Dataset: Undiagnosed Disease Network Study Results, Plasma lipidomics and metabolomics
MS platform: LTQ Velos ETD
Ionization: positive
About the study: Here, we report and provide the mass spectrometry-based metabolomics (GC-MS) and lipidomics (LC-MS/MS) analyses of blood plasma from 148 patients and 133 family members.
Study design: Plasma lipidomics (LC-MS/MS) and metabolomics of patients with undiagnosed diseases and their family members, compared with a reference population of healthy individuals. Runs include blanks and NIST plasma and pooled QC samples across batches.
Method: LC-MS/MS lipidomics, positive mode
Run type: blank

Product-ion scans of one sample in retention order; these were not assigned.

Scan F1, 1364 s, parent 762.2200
>50%	149.0447 / 283.0485 / 343.0150 / 281.0512 / 301.0587 / 417.0337 / 221.0842 / 361.0256
15-50%	282.0513 / 357.0676 / 419.0330 / 299.0615 / 300.0616 / 225.0431 / 223.0810 / 147.0654 / 341.0176 / 418.0349 / 151.0417 / 342.0188 / 358.0671 / 222.0846 / 359.0298 / 345.0125 / 344.0150 / 227.0398 / 239.0938 / 363.0226 / 360.0290 / 284.0485 / 150.0442 / 355.0706 / 416.0376 / 362.0258 / 415.0370
<15%	431.0878

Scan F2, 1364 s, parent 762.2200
>50%	505.0226 / 283.1102 / 507.0338 / 280.9864 / 282.0176 / 506.1702 / 431.0598
15-50%	284.0068 / 432.0435 / 433.0970 / 430.1155 / 285.0810 / 343.0597 / 301.0417 / 504.1063 / 744.9686 / 357.1086
<15%	429.1161 / 300.0326 / 503.1115 / 355.0814 / 345.0454 / 419.0020 / 359.1360 / 416.9979 / 299.0512 / 416.1057 / 358.0938 / 356.1166 / 223.0801 / 340.9698 / 342.1138 / 302.0005 / 344.0696 / 303.0301 / 221.1559

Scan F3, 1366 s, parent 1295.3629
>50%	1261.2334
15-50%	1260.3630 / 355.1093 / 429.0311 / 356.1653 / 430.9988 / 281.0158 / 430.0257
<15%	371.1903 / 1245.3479 / 504.1459 / 503.0839 / 357.2158 / 340.9944 / 519.8434 / 726.3891 / 372.1373 / 1259.1208 / 1054.0267 / 963.1671 / 267.0419 / 505.1630 / 341.8706 / 490.1870 / 327.2437 / 446.2254 / 268.8829 / 594.9463 / 740.9722 / 344.9487 / 1244.4739 / 325.0107 / 343.1033 / 519.1885 / 297.0174 / 358.9012

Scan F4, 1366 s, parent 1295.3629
>50%	1260.2402 / 355.0072
15-50%	429.0485 / 1259.6132 / 281.0645 / 430.0210 / 356.0964 / 504.1113 / 1258.8063 / 503.0938 / 341.0179
<15%	341.9711 / 266.8905 / 445.0008 / 370.9768 / 324.9299 / 325.9198 / 371.8969 / 1244.3059 / 446.0862 / 890.2996 / 281.9582 / 295.1005 / 576.9075 / 1243.2891 / 519.0684 / 650.7782 / 577.9857 / 326.7381 / 313.8513 / 365.0092 / 1200.9141 / 1234.9667 / 964.2708 / 265.0775 / 1038.1791

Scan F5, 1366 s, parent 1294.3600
>50%	1259.2516 / 429.0264 / 354.9676
15-50%	1258.4702 / 503.0143 / 280.9685 / 341.0443
<15%	324.9971 / 1257.5560 / 371.0741 / 444.9778 / 1242.8654 / 519.0967 / 414.8882 / 1117.9287 / 358.8615 / 1037.3441 / 577.1055 / 1021.0909 / 1051.6580 / 1111.3068 / 667.1750 / 1232.1252 / 1074.7200 / 1268.7631 / 576.2518 / 1019.6986 / 369.2168 / 1208.9729 / 299.0350 / 1039.7247 / 295.0817 / 889.1100 / 1108.7346 / 1219.9115 / 990.7869

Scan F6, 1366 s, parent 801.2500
>50%	548.4286 / 783.7662 / 782.6836 / 755.8404 / 741.6733 / 513.4676
15-50%	738.6837 / 748.1201 / 739.5811 / 549.3146 / 462.3772 / 487.9455 / 585.0316 / 769.3840 / 668.3801
<15%	684.5734 / 453.3052 / 326.2759 / 587.7258 / 545.4611 / 756.9954 / 565.6455 / 701.8036 / 563.4155 / 697.5410 / 740.4570 / 690.0425 / 612.5884 / 431.4628 / 311.2466 / 597.9897 / 335.3733 / 497.2158 / 641.7776 / 711.8646 / 493.4274

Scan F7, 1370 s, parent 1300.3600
>50%	1216.3120 / 339.9149 / 356.7274 / 840.1028 / 778.4575 / 380.2346 / 283.8295 / 1231.6975 / 1110.6927 / 704.4081 / 366.2041 / 308.8293 / 179.8781 / 145.9318

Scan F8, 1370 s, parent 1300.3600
>50%	1264.4036 / 1265.3126

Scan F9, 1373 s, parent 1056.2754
>50%	371.1013 / 354.9861 / 356.0602 / 445.0540
15-50%	446.1381 / 372.1057 / 429.9352 / 340.9529 / 428.8724 / 280.9772 / 266.9526 / 1039.8757 / 519.1836 / 342.0003 / 997.8573 / 281.9427
<15%	504.0600 / 969.7978 / 324.9307 / 299.0161 / 298.3737 / 520.0627 / 251.1802 / 1038.7417 / 944.0310 / 521.3615 / 325.8813 / 938.7353 / 358.8210 / 268.0242 / 909.5709 / 855.7714 / 359.8521 / 579.5563 / 999.8462 / 805.5432

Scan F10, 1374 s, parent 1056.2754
>50%	355.0242 / 371.0974 / 445.0709 / 429.0589
15-50%	1037.8679 / 280.9554 / 1038.9009 / 267.0504 / 341.0112 / 325.0175 / 519.0587 / 995.9464
<15%	359.0312 / 1021.0037 / 250.9551 / 967.7678 / 971.1633 / 297.0529 / 503.1298 / 996.9268 / 998.2980 / 772.3896 / 284.9514 / 941.9185 / 721.6690 / 415.0244 / 1036.2755 / 1045.4199 / 897.8195 / 993.8619 / 848.9780 / 697.6602 / 974.0239 / 939.8514 / 1027.6616 / 1025.3452

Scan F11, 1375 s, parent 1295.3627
>50%	1261.2308
15-50%	445.2824 / 429.0243 / 1260.5039 / 356.1187 / 281.0604 / 502.9770 / 1210.0806 / 282.0541 / 357.2263 / 355.0995 / 430.2587 / 1022.6800
<15%	431.1119 / 341.9888 / 649.4270 / 1236.0299 / 519.0344 / 283.1241 / 341.2346 / 1021.1199 / 1255.0289 / 875.2109 / 1143.0140 / 1212.0441 / 799.6210 / 371.0273 / 447.0808

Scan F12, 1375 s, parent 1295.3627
>50%	1260.1926
15-50%	430.0165 / 355.1060 / 576.6943 / 1100.9071 / 354.2666
<15%	1065.7097 / 1257.4742 / 941.6236 / 651.9893 / 341.1489 / 389.1530 / 1175.9736 / 265.2952 / 1099.4575 / 504.1936 / 429.1248 / 1206.9132

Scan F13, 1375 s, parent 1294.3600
>50%	1259.0718 / 503.0312
15-50%	355.0179 / 429.0615 / 371.1017 / 340.9792 / 1257.6635 / 576.6079
<15%	1275.4508 / 281.0257 / 649.3997 / 324.9839 / 445.0272 / 760.4642 / 1091.8016 / 419.0587 / 1251.0605 / 895.2173 / 1037.1395 / 1077.7805 / 369.1343 / 1175.0546 / 651.0871 / 1019.9728 / 1259.6748 / 1252.3839 / 671.3448 / 310.2046 / 1276.9952 / 959.3751 / 798.7850 / 883.7980 / 1238.6443 / 1172.3885 / 1243.3046 / 729.9351

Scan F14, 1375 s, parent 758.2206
>50%	281.0512 / 341.0178 / 299.0617 / 149.0449 / 415.0370 / 359.0287
15-50%	221.0844 / 355.0701 / 225.0430 / 147.0656 / 344.9767 / 326.9659
<15%	239.0951 / 285.0098 / 429.0891 / 207.0324 / 266.9988 / 167.0553 / 475.0042 / 400.9857 / 223.0635 / 324.9862 / 503.1070 / 460.9491 / 418.9955 / 209.0114 / 295.1028 / 283.0302 / 268.9793 / 342.9987

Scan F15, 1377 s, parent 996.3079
>50%	371.1265 / 445.0259 / 446.0650 / 355.0682 / 429.0027
15-50%	356.0488 / 341.0502 / 372.0474 / 430.1220 / 267.0198 / 342.0790 / 281.0549 / 520.1956
<15%	978.9627 / 503.0786 / 519.1301 / 250.9383 / 285.0346 / 325.9650 / 325.0986 / 282.0336 / 286.1187 / 416.0817 / 979.8624 / 267.9031 / 826.7920 / 503.9628 / 951.0739 / 889.4861 / 865.6508 / 359.0661 / 300.0759 / 270.1084 / 268.9643 / 248.9664 / 745.5380

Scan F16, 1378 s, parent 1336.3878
>50%	994.1978
15-50%	805.6031 / 1316.5067 / 1277.0685 / 1252.6927 / 901.5256 / 1004.0961 / 548.9718 / 1333.5885 / 634.2079 / 942.9299 / 792.5402 / 1291.0815 / 1134.0208 / 521.2335
<15%	1318.5269 / 1297.6086 / 1051.9967 / 990.9985 / 957.3657 / 904.4847 / 1320.2092 / 1080.6217 / 1041.1619 / 463.3278 / 1149.3467 / 512.7827

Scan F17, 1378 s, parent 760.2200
>50%	281.0511 / 149.0448 / 341.0177 / 221.0843 / 299.0616
15-50%	283.0483 / 343.0155 / 417.0338 / 282.0515 / 225.0430 / 359.0288 / 301.0589 / 147.0657 / 361.0261 / 415.0359 / 357.0676 / 355.0697 / 300.0614 / 342.0173 / 360.0286 / 416.0366 / 344.9765 / 356.0695 / 239.0946
<15%	151.0415 / 223.0797 / 285.0104 / 207.0324 / 222.0851 / 328.9637 / 150.0437 / 227.0392 / 266.9987 / 167.0550 / 431.0865 / 429.0872

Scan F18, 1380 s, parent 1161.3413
>50%	1143.8160 / 1112.9821 / 356.1042 / 503.7903
15-50%	1117.6409 / 282.1263 / 355.0529 / 430.1743 / 1099.7930 / 1096.0792 / 431.0064 / 817.4106 / 341.0811 / 1144.7445 / 505.0588 / 1104.6022 / 1074.7556 / 325.0060 / 429.1833 / 985.7128
<15%	359.0099 / 447.1691 / 1118.6445 / 949.9161 / 341.9518 / 445.2114 / 446.1972 / 343.0332

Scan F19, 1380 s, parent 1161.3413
>50%	355.1134 / 1111.2009 / 1112.0474 / 429.0122
15-50%	430.0576 / 370.8198 / 1103.3632 / 1040.3650 / 1126.1208 / 1143.0936 / 1056.8875 / 356.1278 / 793.8177 / 577.1013 / 1125.1086 / 897.6141 / 415.0498 / 403.1201 / 1025.4298 / 940.0427
<15%	445.2703 / 1143.7744 / 771.6753 / 1041.4890 / 1101.4498 / 1131.5807 / 504.0901 / 1029.0490 / 1076.4735 / 1066.0651 / 280.8808 / 728.5612 / 991.1973 / 706.3280 / 503.2261

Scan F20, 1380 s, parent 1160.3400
>50%	1111.2510 / 1110.2538 / 429.0776 / 1125.4503
15-50%	1130.9407 / 355.1264 / 1141.8430 / 1100.5555 / 1020.7734 / 618.3461 / 485.2573 / 949.8249 / 1075.5353 / 897.6992 / 1113.8071
<15%	929.8550 / 751.4020 / 1101.8737 / 1005.1929 / 895.6179 / 798.8000 / 649.4372 / 1097.3588 / 1142.7688 / 284.9918 / 961.8700 / 371.1727 / 1060.3093 / 810.8554 / 401.9881 / 503.1822 / 519.3341 / 1129.0443 / 1054.2036 / 341.0699 / 1024.1852

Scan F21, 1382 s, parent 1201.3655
>50%	1013.9570 / 913.6511 / 579.7140 / 881.6611 / 434.2787 / 850.6805 / 915.8289 / 1138.2640 / 1184.9498 / 1184.1678
15-50%	1180.2483 / 1073.2686 / 1139.1052 / 1087.5181 / 980.2100 / 925.9244 / 867.5331 / 1150.1168 / 1117.9762 / 345.1122 / 281.0280 / 603.7935 / 1158.1979 / 429.1173
<15%	773.8152 / 965.9407

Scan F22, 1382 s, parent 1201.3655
>50%	1182.7922 / 1183.7712
15-50%	1166.6436
<15%	1146.6899 / 1140.6688 / 1050.8380 / 556.3784 / 866.6775 / 1143.8015 / 952.0654 / 1141.9159 / 1078.3119 / 1142.6302 / 1165.7731 / 1170.9569 / 895.6095 / 839.4683 / 453.1504 / 1136.7557 / 996.6493 / 1156.6998 / 1113.9005 / 625.1778 / 1127.0486 / 795.6718 / 1139.1929 / 1158.2205 / 1164.7374 / 953.7853 / 682.6023 / 686.3766 / 897.5057 / 917.9518 / 1088.0493 / 681.0596 / 725.4740

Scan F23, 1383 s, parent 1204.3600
>50%	1185.9912 / 1186.8051 / 1119.0675 / 871.9052
15-50%	1129.8025 / 1157.7887 / 1146.0850 / 1004.7226 / 1168.1467 / 928.8495 / 960.6355 / 941.5853 / 961.8494 / 1110.5626 / 1144.5481 / 863.7134 / 1166.5504 / 1043.8889 / 692.6600 / 869.3088 / 1164.3831 / 1148.0536 / 430.0977 / 870.7607 / 1033.7220 / 1120.2085 / 361.1529
<15%	743.0266 / 881.4691 / 838.8824 / 892.8076 / 429.1107 / 1154.2198 / 983.5994 / 781.8854 / 848.6397

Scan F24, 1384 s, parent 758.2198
>50%	281.0511 / 341.0175 / 299.0615 / 149.0448 / 415.0368
15-50%	355.0699 / 221.0843 / 359.0286 / 225.0428 / 147.0656 / 429.0883 / 239.0951 / 344.9766
<15%	326.9657 / 285.0094 / 207.0323 / 475.0033 / 266.9987 / 167.0557 / 400.9832 / 503.1076 / 223.0637 / 295.1035 / 460.9516 / 324.9857 / 209.0102 / 418.9916 / 184.0749 / 549.0192

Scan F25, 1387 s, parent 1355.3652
>50%	429.0994 / 564.1390 / 503.1162 / 415.0568 / 563.1262
15-50%	504.1617 / 355.2110 / 1318.2113 / 282.0118 / 1270.1024 / 371.1080 / 444.9564 / 340.9720 / 727.3811 / 1320.3916 / 1120.8654 / 356.1890 / 712.0030 / 358.9776 / 476.1345 / 342.0712 / 637.0319 / 638.1042 / 654.2827 / 1314.1643 / 325.1356 / 1294.9397 / 403.1399 / 652.2195 / 401.1110 / 430.2300 / 1322.4052 / 326.9633 / 1027.9138 / 326.0878 / 1034.0413

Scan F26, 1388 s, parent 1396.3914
>50%	1005.8459 / 1139.8961 / 429.9479 / 1378.1560 / 1338.1208 / 929.1136 / 1152.2440 / 892.0250
15-50%	1336.9982 / 661.3647 / 1222.6644 / 1258.2164 / 813.6473 / 1360.9225 / 1099.6656 / 1295.9600 / 1363.9275 / 775.9369 / 1311.0625 / 1294.0026 / 1169.5331 / 349.3513 / 451.8449 / 1069.9443
<15%	830.6946 / 1280.5907 / 358.9881 / 1008.0502 / 1259.8148 / 1040.0640 / 1226.5868 / 1394.8849 / 1130.8947 / 1241.3213 / 1067.7207 / 1248.5813

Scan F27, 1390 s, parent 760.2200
>50%	281.0510 / 149.0448 / 299.0613 / 221.0842 / 341.0172
15-50%	343.0152 / 417.0342 / 283.0481 / 355.0695 / 282.0512 / 359.0284 / 225.0427 / 361.0265 / 415.0367 / 301.0587 / 357.0671 / 342.0175 / 147.0655 / 416.0367 / 300.0619 / 360.0290 / 239.0949 / 356.0703 / 222.0847
<15%	223.0793 / 151.0415 / 207.0322 / 429.0898 / 344.9763 / 431.0877 / 285.0095 / 150.0440 / 226.0429 / 346.9749 / 227.0391 / 326.9648

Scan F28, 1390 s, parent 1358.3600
>50%	431.0746 / 1297.9989 / 1341.0922 / 1326.8615 / 1340.1310 / 355.0220 / 429.0864 / 505.1699 / 715.1196 / 1323.0596 / 475.0307
15-50%	1169.8044 / 1315.9856 / 356.9999 / 504.3301 / 460.9147 / 1084.8787 / 401.9417 / 926.1964 / 564.2077 / 432.1548 / 1024.7083 / 356.0591 / 371.1825 / 328.1741 / 324.9498 / 343.9347 / 283.1496 / 712.0856 / 1320.6519 / 447.1919 / 445.3543 / 638.2960 / 1170.9399 / 1336.0529 / 1226.9856

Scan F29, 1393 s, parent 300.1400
>50%	283.2663
15-50%	240.1957
<15%	203.8854 / 241.1584 / 170.9958 / 254.2312 / 186.0635 / 141.1180 / 164.8964 / 272.1330 / 209.9882 / 168.0654 / 254.9474 / 154.0265

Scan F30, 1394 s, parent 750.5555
>50%	750.5499
15-50%	732.7236 / 715.5162 / 733.5991 / 626.5553 / 690.5486 / 731.8485
<15%	663.3767 / 687.4694 / 665.0463 / 714.5580 / 741.1858 / 669.5050 / 692.4603 / 607.4130 / 691.5752 / 705.5967 / 689.4394 / 493.4172 / 416.3560 / 704.3666 / 652.7143 / 723.3502 / 665.8571 / 297.1852 / 524.4135 / 464.3568 / 683.8383 / 573.5933 / 575.5209 / 341.2934 / 465.4309 / 662.3012 / 674.6522 / 355.2017 / 481.3040
